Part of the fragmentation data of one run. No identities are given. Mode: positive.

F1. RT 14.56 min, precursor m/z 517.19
(166.966 90)
(222.886 831)
(250.768 999)
(287.965 126)
(334.062 98)
(358.891 114)
(362.918 232)
(379.821 119)
(402.230 95)
(404.859 102)
(405.985 663)
(431.790 221)
(432.888 208)
(433.810 587)
(446.084 112)
(454.801 94)
(472.164 115)
(472.769 395)
(473.581 215)
(488.942 245)
(498.972 481)
(499.993 188)

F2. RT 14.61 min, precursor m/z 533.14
(196.928 541)
(197.916 350)
(264.927 999)
(265.874 65)
(292.228 35)
(292.896 112)
(336.969 85)
(337.902 53)
(375.960 48)
(419.960 48)
(421.955 124)
(447.873 150)
(449.803 65)
(459.941 30)
(487.967 64)
(488.943 350)
(505.065 156)
(515.042 634)
(515.987 83)

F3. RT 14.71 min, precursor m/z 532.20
(179.782 99)
(197.787 206)
(224.026 165)
(260.239 183)
(260.971 89)
(264.915 965)
(291.904 196)
(327.248 184)
(335.758 41)
(337.013 409)
(349.949 92)
(352.824 237)
(363.003 72)
(386.957 225)
(392.965 85)
(405.094 146)
(422.016 78)
(447.920 153)
(487.819 104)
(488.824 999)
(514.577 223)

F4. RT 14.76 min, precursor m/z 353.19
(176.922 43)
(233.144 46)
(243.113 273)
(261.005 999)
(335.097 109)

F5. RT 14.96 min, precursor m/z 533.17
(196.887 492)
(197.905 319)
(264.897 999)
(266.050 85)
(292.728 125)
(336.892 65)
(375.943 31)
(394.019 42)
(420.021 37)
(421.885 75)
(423.138 34)
(443.956 31)
(447.933 223)
(488.917 318)
(489.966 77)
(505.119 74)
(515.020 429)
(516.054 59)

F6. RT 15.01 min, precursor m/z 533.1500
(180.016 42)
(196.912 363)
(197.874 381)
(264.900 999)
(265.761 55)
(292.814 216)
(301.051 48)
(336.894 93)
(393.793 31)
(420.011 59)
(421.429 69)
(422.052 141)
(448.143 92)
(470.740 38)
(487.986 50)
(488.929 340)
(489.742 53)
(504.957 89)
(506.044 41)
(515.007 479)

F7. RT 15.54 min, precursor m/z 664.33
(461.881 31)
(501.938 33)
(503.056 55)
(548.024 87)
(549.144 488)
(574.733 36)
(592.039 129)
(593.052 999)
(594.089 105)
(646.303 67)

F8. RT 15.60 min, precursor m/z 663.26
(455.917 70)
(476.124 49)
(504.490 80)
(547.982 412)
(549.015 160)
(550.758 46)
(592.009 999)
(593.078 56)
(644.932 58)

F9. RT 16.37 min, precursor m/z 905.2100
(422.973 55)
(466.777 56)
(528.037 54)
(570.060 158)
(611.701 201)
(627.053 143)
(652.955 50)
(666.020 61)
(670.945 108)
(714.057 725)
(715.108 355)
(740.101 51)
(745.008 49)
(746.779 64)
(756.091 67)
(758.040 392)
(758.859 101)
(785.127 55)
(813.114 999)
(814.103 205)
(877.136 150)
(887.193 168)

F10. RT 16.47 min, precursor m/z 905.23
(527.947 115)
(543.913 80)
(569.145 67)
(570.166 120)
(573.056 115)
(612.090 197)
(627.263 115)
(637.994 129)
(663.388 139)
(671.101 314)
(696.436 65)
(714.150 999)
(715.043 159)
(747.028 174)
(758.032 269)
(785.017 68)
(811.162 65)
(813.107 858)
(814.040 350)
(826.127 78)
(886.263 109)
(887.149 76)

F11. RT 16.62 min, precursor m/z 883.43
(428.174 243)
(471.765 352)
(475.924 334)
(491.454 228)
(517.502 247)
(574.771 334)
(585.727 999)
(668.887 164)
(677.235 547)
(677.994 333)
(688.164 308)
(726.210 406)
(727.245 459)
(739.732 263)
(752.074 440)
(763.840 176)
(770.256 933)
(771.084 367)
(777.236 161)
(799.026 198)

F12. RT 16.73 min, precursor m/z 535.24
(259.903 69)
(268.984 96)
(313.092 59)
(378.145 138)
(418.795 65)
(420.273 52)
(423.710 136)
(432.864 48)
(446.186 68)
(450.067 433)
(461.106 173)
(477.306 54)
(479.186 63)
(490.323 123)
(491.197 95)
(499.156 60)
(507.034 52)
(517.153 999)
(518.059 133)

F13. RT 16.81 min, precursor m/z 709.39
(404.753 47)
(406.682 34)
(461.895 55)
(491.826 56)
(508.798 43)
(509.683 35)
(518.069 145)
(552.101 838)
(553.117 406)
(559.811 37)
(560.731 37)
(586.035 46)
(595.174 88)
(596.009 999)
(596.965 171)
(626.219 39)
(637.057 32)
(650.164 101)
(651.266 41)
(680.909 47)
(685.901 51)

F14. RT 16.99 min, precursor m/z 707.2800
(406.814 48)
(492.028 62)
(518.143 32)
(520.006 70)
(550.062 658)
(551.097 31)
(585.901 119)
(594.046 999)
(594.977 87)

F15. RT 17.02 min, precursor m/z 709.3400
(446.026 33)
(461.990 40)
(466.096 35)
(473.652 34)
(492.220 105)
(494.091 46)
(518.005 107)
(520.119 65)
(528.513 36)
(535.074 49)
(550.162 54)
(551.097 242)
(552.048 706)
(553.034 79)
(568.999 62)
(593.482 40)
(595.022 359)
(596.011 999)
(597.137 135)
(650.148 88)
(664.032 52)
(681.390 47)

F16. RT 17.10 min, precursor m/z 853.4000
(518.035 86)
(560.094 124)
(575.009 67)
(585.965 40)
(653.264 55)
(677.186 70)
(678.131 36)
(694.692 31)
(695.294 38)
(696.175 619)
(697.199 276)
(733.236 47)
(740.038 430)
(741.106 161)
(747.124 45)
(759.114 57)
(761.161 999)
(762.197 247)
(794.132 50)
(825.144 89)
(835.192 70)

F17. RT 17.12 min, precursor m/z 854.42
(446.876 77)
(514.824 43)
(560.121 233)
(571.225 39)
(574.977 61)
(654.317 39)
(678.216 70)
(696.057 278)
(697.139 206)
(698.126 114)
(717.340 52)
(740.037 121)
(741.087 214)
(742.200 46)
(760.448 63)
(761.157 999)
(762.257 703)
(763.177 207)
(795.129 44)
(824.876 83)
(827.344 46)
(835.457 77)

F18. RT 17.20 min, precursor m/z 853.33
(405.021 51)
(447.026 40)
(492.112 44)
(518.172 113)
(560.193 150)
(575.103 111)
(586.267 55)
(667.249 39)
(677.256 68)
(678.162 72)
(695.319 48)
(696.219 815)
(697.216 277)
(740.161 481)
(741.183 246)
(759.235 67)
(761.187 999)
(762.176 248)
(825.191 89)
(826.169 56)
(835.147 53)
(836.168 65)

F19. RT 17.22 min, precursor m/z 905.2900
(350.858 94)
(526.773 85)
(544.086 130)
(601.843 113)
(626.139 307)
(626.994 187)
(655.088 141)
(671.078 216)
(694.945 100)
(713.426 91)
(714.179 557)
(715.000 99)
(758.045 164)
(768.902 90)
(780.019 91)
(785.238 176)
(812.995 999)
(814.141 211)
(837.421 170)
(877.082 179)
(886.425 109)
(887.341 178)

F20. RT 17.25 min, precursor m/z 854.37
(518.143 35)
(560.175 116)
(561.188 44)
(575.169 78)
(586.083 39)
(677.197 32)
(678.153 36)
(695.253 45)
(696.211 232)
(697.271 139)
(698.144 91)
(733.214 37)
(740.185 238)
(741.157 170)
(742.120 68)
(759.298 45)
(761.235 999)
(762.235 386)
(825.248 74)
(835.216 82)
(836.218 43)

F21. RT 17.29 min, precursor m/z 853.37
(405.149 47)
(461.960 42)
(518.138 132)
(560.115 99)
(575.092 73)
(586.099 52)
(627.133 48)
(677.278 72)
(678.332 74)
(695.315 79)
(696.203 810)
(697.211 277)
(717.179 48)
(740.109 474)
(741.079 210)
(759.168 96)
(760.249 46)
(761.183 999)
(762.186 181)
(825.240 71)
(835.259 47)
(836.223 45)

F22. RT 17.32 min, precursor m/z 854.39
(518.079 38)
(560.151 114)
(575.171 58)
(576.080 32)
(586.118 38)
(677.233 37)
(695.148 31)
(696.221 251)
(697.283 106)
(698.128 63)
(733.391 30)
(740.160 200)
(741.173 177)
(742.176 72)
(747.161 31)
(759.152 46)
(761.179 999)
(762.207 381)
(763.226 45)
(825.210 39)
(835.261 62)
(836.237 37)

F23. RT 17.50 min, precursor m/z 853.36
(518.095 42)
(525.261 39)
(560.129 171)
(585.996 51)
(611.089 37)
(653.122 45)
(677.052 50)
(678.120 64)
(695.419 107)
(696.232 610)
(697.174 254)
(722.022 38)
(733.173 38)
(739.556 67)
(740.164 277)
(741.040 131)
(759.216 57)
(761.191 999)
(762.198 230)
(825.085 98)
(826.161 56)
(835.301 50)

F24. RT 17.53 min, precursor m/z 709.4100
(466.249 31)
(518.005 64)
(519.882 45)
(552.090 828)
(552.948 205)
(596.009 999)
(596.970 317)
(690.938 52)

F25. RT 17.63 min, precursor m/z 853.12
(446.855 53)
(518.080 110)
(519.141 38)
(560.103 135)
(575.038 110)
(586.016 56)
(619.888 47)
(627.290 48)
(653.088 47)
(677.094 84)
(677.910 76)
(694.971 49)
(696.143 999)
(697.062 181)
(733.186 56)
(740.094 477)
(741.130 99)
(759.021 43)
(759.810 35)
(761.156 962)
(825.201 68)
(835.051 86)

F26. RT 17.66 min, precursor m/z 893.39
(539.182 899)
(540.367 166)
(581.742 149)
(582.695 131)
(606.603 107)
(614.064 48)
(614.848 999)
(615.850 163)
(702.558 59)
(707.651 54)
(755.329 70)
(780.888 115)
(847.029 61)
(855.833 65)
(865.247 112)

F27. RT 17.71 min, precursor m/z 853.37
(476.128 50)
(518.095 172)
(560.211 141)
(575.122 96)
(586.114 70)
(627.240 51)
(653.130 68)
(677.245 55)
(678.251 116)
(695.100 56)
(696.188 959)
(697.202 317)
(722.183 49)
(740.114 516)
(741.112 203)
(747.167 56)
(759.267 60)
(761.171 999)
(762.187 280)
(825.174 138)
(826.248 88)
(836.265 66)

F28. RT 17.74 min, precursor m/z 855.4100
(406.067 45)
(448.995 53)
(520.067 47)
(560.018 66)
(560.963 56)
(575.051 43)
(586.845 65)
(696.595 82)
(697.540 166)
(698.379 127)
(699.173 61)
(717.873 47)
(719.072 47)
(741.194 210)
(742.167 229)
(749.264 55)
(761.299 111)
(762.187 999)
(763.193 515)
(764.219 49)
(827.187 48)
(836.064 84)

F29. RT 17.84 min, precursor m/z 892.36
(538.150 53)
(539.180 999)
(540.333 297)
(542.242 63)
(557.191 67)
(570.063 34)
(614.077 182)
(614.973 671)
(616.296 75)
(875.196 90)

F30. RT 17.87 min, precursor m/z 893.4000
(481.548 70)
(538.656 212)
(539.268 516)
(540.287 401)
(571.472 47)
(582.832 40)
(583.549 80)
(600.094 42)
(614.373 319)
(615.027 999)
(615.908 333)
(622.514 101)
(757.484 102)
(766.659 115)
(776.623 67)
(785.167 100)
(808.471 44)
(854.964 124)
(875.349 133)
(893.400 71)

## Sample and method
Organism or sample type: Microcystis aeruginosa
Mass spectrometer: LCQ Classic
Study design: Metabolic profiles of Microcystis aeruginosa strains that produce or do not produce microcystin were compared. Runs are labelled MT, NT and WT with three replicates each, measured in duplicate injections.
Title: Microcystis aeruginosa
Tags: proteomics
